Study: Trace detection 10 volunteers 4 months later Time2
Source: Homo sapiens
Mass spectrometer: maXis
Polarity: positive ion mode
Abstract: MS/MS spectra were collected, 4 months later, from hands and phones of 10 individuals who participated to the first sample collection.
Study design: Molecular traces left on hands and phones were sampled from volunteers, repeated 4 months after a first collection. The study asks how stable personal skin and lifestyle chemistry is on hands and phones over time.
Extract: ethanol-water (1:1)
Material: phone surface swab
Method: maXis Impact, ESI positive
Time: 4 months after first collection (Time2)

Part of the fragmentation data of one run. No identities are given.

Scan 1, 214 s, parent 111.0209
main peaks (>20%): 79.017, 82.018, 86.059, 87.003, 87.046, 91.027, 99.012, 100.016, 100.124, 102.037, 109.020, 109.039
other peaks (<20%): 97.009, 101.895

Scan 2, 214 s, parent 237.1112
main peaks (>20%): 237.108
other peaks (<20%): 83.085, 92.054, 97.103, 105.033, 109.064, 121.108, 123.078, 133.105, 160.071, 163.076, 168.075, 174.004, 179.049, 179.073, 191.131, 193.076, 193.098, 195.108, 195.158, 200.998, 218.128, 219.105, 221.113, 228.083

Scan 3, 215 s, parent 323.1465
main peaks (>20%): 93.070, 142.096, 148.123, 157.088, 160.108, 163.073, 163.094, 164.107, 169.098, 176.113, 185.077, 194.081, 198.091, 219.064, 221.116, 227.155, 236.121, 240.119, 244.154, 250.158, 251.022, 259.015, 267.116, 275.964, 277.101, 277.219, 278.171, 283.068, 287.171, 289.144, 289.183, 299.083, 305.182, 306.205, 307.160, 321.170

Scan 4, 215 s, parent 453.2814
main peaks (>20%): 451.265, 453.282
other peaks (<20%): 89.058, 133.091, 166.091, 167.071, 179.107, 211.099, 231.114, 235.106, 237.107, 239.090, 241.113, 251.164, 253.170, 257.103, 269.150, 283.108, 290.188, 293.145, 303.116, 304.060, 321.163, 324.123, 331.669, 332.126, 342.153, 367.197, 372.122, 375.076, 377.222, 409.241, 433.225, 433.255, 434.120, 436.279

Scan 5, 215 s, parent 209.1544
main peaks (>20%): 93.074, 99.040, 107.086, 115.072, 121.064, 125.979, 127.083, 127.112, 127.835, 133.101, 137.060, 144.000, 145.097, 149.057, 151.146, 153.094, 155.158, 157.026, 165.128, 165.149, 167.008, 177.049, 181.118, 181.164, 186.972, 191.071, 191.104, 191.143, 191.181, 200.113, 207.019
other peaks (<20%): 164.061, 192.222

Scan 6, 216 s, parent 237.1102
main peaks (>20%): 237.111
other peaks (<20%): 90.980, 99.042, 117.088, 131.012, 133.084, 135.075, 137.092, 154.982, 167.044, 173.130, 179.104, 183.103, 184.020, 193.076, 195.096, 195.130, 197.048, 201.018, 205.099, 211.110, 218.078, 218.110, 219.099, 220.187, 228.071, 231.865

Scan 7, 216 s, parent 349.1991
main peaks (>20%): 347.184, 349.198
other peaks (<20%): 93.068, 99.043, 107.084, 109.063, 124.043, 125.100, 147.114, 152.043, 163.068, 167.126, 175.080, 184.079, 193.074, 209.120, 222.105, 223.127, 233.112, 235.132, 237.005, 247.133, 249.117, 251.100, 271.103, 278.151, 286.170, 291.146, 293.172, 299.121, 305.136, 307.076, 322.112, 331.118, 333.206, 338.177

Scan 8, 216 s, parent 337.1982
main peaks (>20%): 184.012, 206.086, 246.049, 265.097, 293.107, 294.089, 335.184, 337.199
other peaks (<20%): 85.065, 99.046, 109.064, 109.104, 112.084, 113.057, 161.097, 167.085, 179.054, 181.062, 205.087, 209.996, 221.154, 223.103, 227.164, 231.135, 237.024, 248.057, 248.132, 260.191, 270.107, 277.126, 281.069, 285.175, 300.182, 315.054, 320.992, 327.172

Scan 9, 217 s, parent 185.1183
main peaks (>20%): 81.073, 83.087, 85.065, 86.028, 95.086, 97.101, 98.959, 99.060, 99.965, 99.991, 107.089, 117.983, 119.974, 121.096, 123.114, 127.982, 139.111, 141.000, 141.856, 142.961, 143.965, 145.103, 161.972, 163.119, 166.124, 167.104, 181.137
other peaks (<20%): 126.959, 145.132

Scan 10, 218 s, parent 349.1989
main peaks (>20%): 349.198
other peaks (<20%): 111.043, 119.084, 120.094, 133.101, 135.082, 139.071, 141.073, 161.079, 164.114, 172.037, 173.060, 177.033, 192.123, 199.067, 211.136, 219.058, 221.123, 224.151, 225.123, 230.152, 235.155, 266.128, 276.093, 299.089, 302.171, 305.170, 311.110, 315.195, 318.135, 319.172, 329.689, 333.200, 343.110, 347.147, 347.180

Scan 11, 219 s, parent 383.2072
main peaks (>20%): 121.097, 123.043, 124.043, 136.071, 155.119, 157.101, 164.107, 165.091, 167.065, 167.106, 168.072, 190.037, 192.046, 194.092, 197.090, 205.084, 207.127, 211.096, 225.111, 235.164, 241.085, 241.122, 273.984, 278.141, 278.177, 282.141, 283.195, 293.182, 299.169, 305.143, 331.165, 367.274, 381.155, 381.194, 381.235, 383.202

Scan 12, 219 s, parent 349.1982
main peaks (>20%): 107.051, 153.090, 211.134, 255.140, 349.199
other peaks (<20%): 97.069, 99.066, 99.086, 109.099, 133.047, 135.116, 155.096, 161.097, 167.106, 173.065, 173.104, 185.004, 193.123, 204.114, 215.172, 247.089, 247.130, 251.170, 265.126, 269.127, 291.154, 297.151, 315.167, 317.220, 318.135, 328.108, 331.178, 333.180, 347.107, 347.133, 347.185

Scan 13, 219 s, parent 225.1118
main peaks (>20%): 83.049, 95.049, 95.086, 97.974, 107.084, 112.084, 119.086, 146.045, 147.076, 159.035, 163.116, 165.046, 167.075, 171.120, 172.963, 176.076, 179.067, 182.963, 183.098, 184.093, 184.969, 187.974, 195.144, 204.003, 207.987, 208.117, 209.150, 214.102, 225.110
other peaks (<20%): 117.979, 142.975, 165.127, 205.073

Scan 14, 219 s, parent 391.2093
main peaks (>20%): 333.167, 389.252, 391.208
other peaks (<20%): 113.132, 121.104, 128.081, 138.061, 143.112, 149.023, 177.112, 179.075, 179.110, 180.071, 200.144, 203.125, 211.102, 218.087, 229.160, 231.126, 238.100, 241.073, 242.952, 247.133, 251.130, 271.040, 277.149, 298.034, 299.090, 306.163, 313.153, 329.176, 357.146, 359.112, 363.117, 389.146, 389.187

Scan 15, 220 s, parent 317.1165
main peaks (>20%): 112.992, 149.015, 176.039, 186.039, 259.094, 297.172, 317.115
other peaks (<20%): 97.032, 98.975, 105.071, 110.974, 145.087, 149.066, 156.978, 158.996, 160.000, 168.056, 173.172, 175.037, 179.065, 180.081, 181.110, 182.997, 184.915, 188.048, 189.128, 194.164, 206.944, 219.132, 223.207, 231.126, 249.089, 250.036, 260.095, 286.058, 293.168

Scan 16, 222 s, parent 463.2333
main peaks (>20%): 107.048, 133.061, 137.061, 149.100, 158.070, 161.092, 177.104, 187.110, 189.122, 191.139, 199.075, 216.081, 245.113, 251.157, 259.091, 259.149, 281.159, 283.168, 299.167, 307.023, 317.099, 335.096, 349.101, 373.167, 385.180, 391.223, 392.192, 406.124, 410.201, 440.136, 450.696, 454.150, 456.180, 461.208, 461.245, 463.228

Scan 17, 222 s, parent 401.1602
main peaks (>20%): 93.034, 101.055, 127.109, 139.076, 152.036, 163.048, 167.070, 186.072, 189.114, 193.092, 200.068, 204.082, 217.088, 219.771, 239.099, 239.127, 245.101, 246.105, 261.117, 281.119, 282.048, 282.148, 296.127, 307.097, 323.188, 344.905, 356.086, 363.185, 364.229, 371.136, 379.126, 383.146, 385.235, 391.223, 399.194, 399.233

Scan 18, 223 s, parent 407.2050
main peaks (>20%): 251.125, 407.204
other peaks (<20%): 99.042, 101.061, 121.062, 137.069, 141.092, 165.105, 171.128, 173.086, 181.076, 193.128, 207.090, 210.859, 213.061, 222.123, 233.112, 252.133, 265.143, 279.161, 283.088, 291.192, 293.137, 295.097, 299.097, 309.161, 314.002, 321.158, 334.226, 345.112, 348.106, 365.190, 389.203, 395.090, 405.189, 405.263

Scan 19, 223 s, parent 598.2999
main peaks (>20%): 184.076, 185.079, 261.171, 283.170, 385.118, 479.191, 595.349, 596.333, 598.292
other peaks (<20%): 99.082, 113.098, 116.039, 124.083, 147.083, 167.070, 190.087, 223.130, 229.115, 242.088, 281.146, 281.169, 292.123, 319.151, 319.219, 337.194, 390.200, 410.208, 435.145, 463.747, 476.138, 484.661, 511.693, 521.323, 528.669, 561.667, 595.266

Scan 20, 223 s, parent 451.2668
main peaks (>20%): 449.250, 451.262
other peaks (<20%): 141.087, 148.120, 165.054, 168.057, 183.066, 183.109, 195.103, 202.080, 207.105, 208.114, 227.125, 233.148, 235.100, 237.148, 238.064, 251.125, 263.131, 269.143, 277.136, 291.199, 294.151, 313.142, 316.147, 327.136, 335.181, 384.688, 411.154, 413.230, 430.297, 431.235, 433.246, 433.281, 448.489, 448.751

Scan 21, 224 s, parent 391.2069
main peaks (>20%): 113.053, 129.056, 131.080, 149.022, 153.089, 156.077, 162.109, 166.101, 167.070, 173.080, 175.070, 180.043, 192.987, 193.020, 203.088, 209.115, 213.107, 227.123, 231.145, 245.141, 248.120, 255.020, 255.087, 257.112, 264.152, 275.152, 301.110, 312.147, 330.196, 334.175, 347.136, 354.286, 373.184, 375.198, 378.674, 391.211

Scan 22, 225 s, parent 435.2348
main peaks (>20%): 335.176, 433.219, 435.239
other peaks (<20%): 95.086, 121.099, 123.055, 125.096, 129.975, 143.066, 147.081, 147.122, 161.143, 181.046, 181.092, 201.117, 204.171, 213.113, 243.092, 244.139, 247.049, 279.151, 313.181, 320.076, 321.127, 335.140, 349.183, 369.115, 385.161, 417.196, 417.222, 417.279, 418.168, 418.220, 419.236, 419.300, 433.256

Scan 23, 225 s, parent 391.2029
main peaks (>20%): 89.061, 97.060, 107.051, 124.123, 161.079, 172.119, 185.072, 227.095, 227.125, 228.125, 241.039, 245.147, 255.125, 259.175, 273.112, 275.201, 277.146, 279.164, 293.138, 297.746, 301.176, 318.156, 319.140, 320.154, 328.091, 329.164, 333.162, 349.075, 354.267, 355.217, 356.247, 361.049, 371.152, 375.269, 389.124, 389.170

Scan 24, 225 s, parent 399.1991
main peaks (>20%): 399.201
other peaks (<20%): 85.027, 111.046, 112.086, 123.079, 137.092, 151.039, 151.117, 161.022, 181.052, 184.077, 197.126, 213.113, 219.087, 219.135, 226.158, 231.126, 233.006, 237.149, 239.100, 265.172, 268.168, 272.169, 273.148, 274.086, 277.090, 283.159, 286.117, 323.174, 334.204, 338.094, 338.181, 353.104, 365.278, 397.110, 397.221

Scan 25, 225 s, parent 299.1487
main peaks (>20%): 97.030, 97.968, 107.054, 111.079, 116.042, 123.045, 125.100, 133.100, 135.080, 137.092, 145.063, 149.062, 153.071, 153.095, 157.088, 167.072, 183.031, 189.109, 211.071, 211.140, 221.222, 223.112, 233.121, 238.107, 239.121, 241.107, 253.105, 257.071, 265.081, 267.071, 276.255, 279.084, 280.193, 282.155, 283.175, 297.169

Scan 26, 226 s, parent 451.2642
main peaks (>20%): 449.249, 451.265
other peaks (<20%): 127.116, 148.077, 161.062, 205.124, 207.133, 207.153, 209.123, 214.102, 220.179, 226.110, 227.124, 245.150, 249.141, 251.136, 279.157, 293.178, 296.192, 299.165, 301.034, 303.116, 313.220, 335.149, 335.185, 351.182, 359.127, 364.145, 378.121, 394.228, 407.127, 413.226, 431.256, 434.255, 436.171, 448.265

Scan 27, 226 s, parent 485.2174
main peaks (>20%): 93.066, 165.131, 249.109, 482.237, 483.215, 483.264, 485.215
other peaks (<20%): 95.082, 151.075, 159.082, 168.077, 175.029, 179.099, 224.109, 231.141, 261.118, 263.101, 271.109, 273.118, 285.175, 291.107, 298.116, 308.158, 309.180, 334.120, 351.235, 369.170, 389.277, 395.197, 415.202, 417.094, 426.071, 450.214, 450.332, 455.266, 465.218

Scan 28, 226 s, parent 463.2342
main peaks (>20%): 105.066, 107.053, 133.070, 133.098, 145.067, 161.105, 181.089, 199.118, 240.150, 243.113, 251.163, 257.109, 266.149, 271.162, 275.039, 279.156, 285.175, 291.117, 307.173, 308.189, 331.651, 341.130, 349.176, 364.145, 367.205, 373.192, 383.113, 407.199, 419.259, 432.243, 442.105, 445.266, 449.132, 461.236, 461.264, 463.235

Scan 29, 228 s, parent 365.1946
main peaks (>20%): 87.042, 97.103, 115.070, 123.040, 165.093, 167.071, 173.106, 175.116, 177.131, 205.158, 207.096, 209.079, 229.163, 248.007, 258.198, 273.138, 273.187, 284.124, 287.046, 302.718, 328.170, 330.242, 345.226, 346.121, 348.178, 349.207, 354.132, 363.181, 363.212, 365.197
other peaks (<20%): 159.082, 166.058, 184.076, 289.080, 329.238, 330.662

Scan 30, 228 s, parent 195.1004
main peaks (>20%): 195.099
other peaks (<20%): 82.027, 82.083, 111.079, 121.066, 123.034, 126.977, 137.057, 137.883, 138.068, 151.048, 151.073, 154.982, 163.038, 165.033, 167.111, 170.966, 172.045, 172.077, 175.026, 176.081, 180.072

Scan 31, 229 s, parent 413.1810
main peaks (>20%): 413.178
other peaks (<20%): 115.038, 128.110, 147.114, 151.075, 160.085, 160.986, 185.085, 187.146, 193.089, 195.113, 197.120, 198.066, 199.160, 209.114, 209.151, 221.154, 223.106, 227.134, 235.158, 240.125, 243.172, 255.150, 260.098, 283.165, 284.147, 333.204, 347.070, 366.199, 376.144, 377.234, 393.217, 395.254, 396.257, 411.237, 411.267

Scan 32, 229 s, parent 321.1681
main peaks (>20%): 119.099, 207.133, 227.101, 228.104, 285.117, 295.110, 319.180, 321.166
other peaks (<20%): 91.056, 109.097, 125.094, 136.113, 163.076, 167.062, 175.068, 179.080, 183.098, 187.124, 203.105, 215.131, 226.100, 243.107, 245.150, 247.127, 248.060, 249.070, 249.152, 251.037, 261.145, 277.099, 277.139, 279.217, 281.116, 299.051, 303.210, 305.209

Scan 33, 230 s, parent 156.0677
main peaks (>20%): 80.062, 81.073, 93.068, 95.052, 95.085, 96.087, 97.068, 99.042, 99.082, 101.061, 109.069, 109.107, 110.106, 111.010, 113.061, 114.968, 115.038, 115.960, 119.085, 131.989, 133.019, 133.049, 137.057, 137.099, 138.103, 142.058, 146.071, 152.006
other peaks (<20%): 82.065, 91.065

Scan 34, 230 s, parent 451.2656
main peaks (>20%): 449.257, 451.265
other peaks (<20%): 102.074, 115.081, 123.118, 125.060, 125.100, 157.108, 161.070, 166.088, 193.084, 195.108, 207.104, 209.080, 227.129, 230.059, 236.053, 238.109, 245.139, 251.085, 263.166, 267.084, 289.120, 293.086, 309.146, 325.170, 336.138, 341.097, 363.162, 377.887, 405.073, 418.106, 431.228, 435.261, 449.214, 449.754

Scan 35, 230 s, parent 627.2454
main peaks (>20%): 123.041, 128.024, 133.068, 146.097, 149.057, 150.894, 151.038, 158.120, 188.105, 201.043, 209.081, 210.076, 217.089, 254.102, 265.098, 268.073, 297.151, 313.090, 333.164, 353.248, 413.193, 417.169, 423.239, 441.139, 482.193, 624.311, 625.286, 625.325, 625.336, 625.572, 627.253
other peaks (<20%): 121.071, 133.100, 235.103, 265.175, 435.269

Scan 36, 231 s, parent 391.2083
main peaks (>20%): 99.046, 113.127, 122.067, 123.116, 123.134, 153.100, 155.121, 163.109, 175.108, 178.070, 181.057, 187.091, 187.127, 196.082, 211.070, 217.074, 237.097, 247.089, 250.294, 265.168, 270.111, 275.224, 277.115, 279.154, 295.086, 306.082, 308.207, 317.145, 327.092, 345.195, 362.131, 373.177, 389.145, 389.192, 389.247, 391.210

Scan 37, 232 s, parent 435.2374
main peaks (>20%): 435.238
other peaks (<20%): 83.060, 125.056, 134.105, 155.077, 179.069, 181.086, 183.109, 184.972, 207.062, 207.145, 223.094, 225.123, 237.110, 238.116, 261.065, 273.181, 285.037, 306.699, 317.213, 323.146, 325.113, 327.161, 335.179, 342.190, 371.109, 377.223, 383.249, 389.151, 417.216, 417.221, 418.779, 419.244, 433.222, 433.267, 433.360

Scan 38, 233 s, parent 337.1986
main peaks (>20%): 337.198
other peaks (<20%): 112.086, 119.084, 123.125, 125.990, 128.081, 137.055, 149.093, 164.079, 167.026, 169.075, 179.107, 185.058, 187.111, 213.041, 215.108, 233.152, 238.119, 247.085, 251.132, 266.155, 271.178, 281.110, 283.176, 292.178, 298.151, 302.206, 309.029, 318.160, 319.183, 320.091, 321.142, 321.170, 321.195, 321.238, 335.185

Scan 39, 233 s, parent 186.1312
main peaks (>20%): 84.959, 99.080, 99.969, 103.041, 109.068, 115.969, 125.063, 125.096, 127.095, 128.092, 129.076, 129.971, 141.005, 143.969, 145.104, 145.932, 146.110, 158.178, 161.110, 161.980, 163.116, 167.100, 168.015, 168.103, 169.124, 179.974, 181.123, 181.977, 186.131
other peaks (<20%): 100.961, 112.154, 164.115

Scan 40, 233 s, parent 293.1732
main peaks (>20%): 85.034, 97.070, 109.058, 109.102, 127.031, 135.050, 136.039, 137.011, 140.061, 147.124, 149.142, 151.078, 167.075, 169.088, 186.135, 192.095, 217.054, 225.088, 234.079, 239.180, 246.065, 249.110, 249.149, 253.117, 257.186, 258.080, 258.119, 264.107, 264.133, 269.049, 275.193, 277.179, 280.989, 287.104, 291.185, 293.171
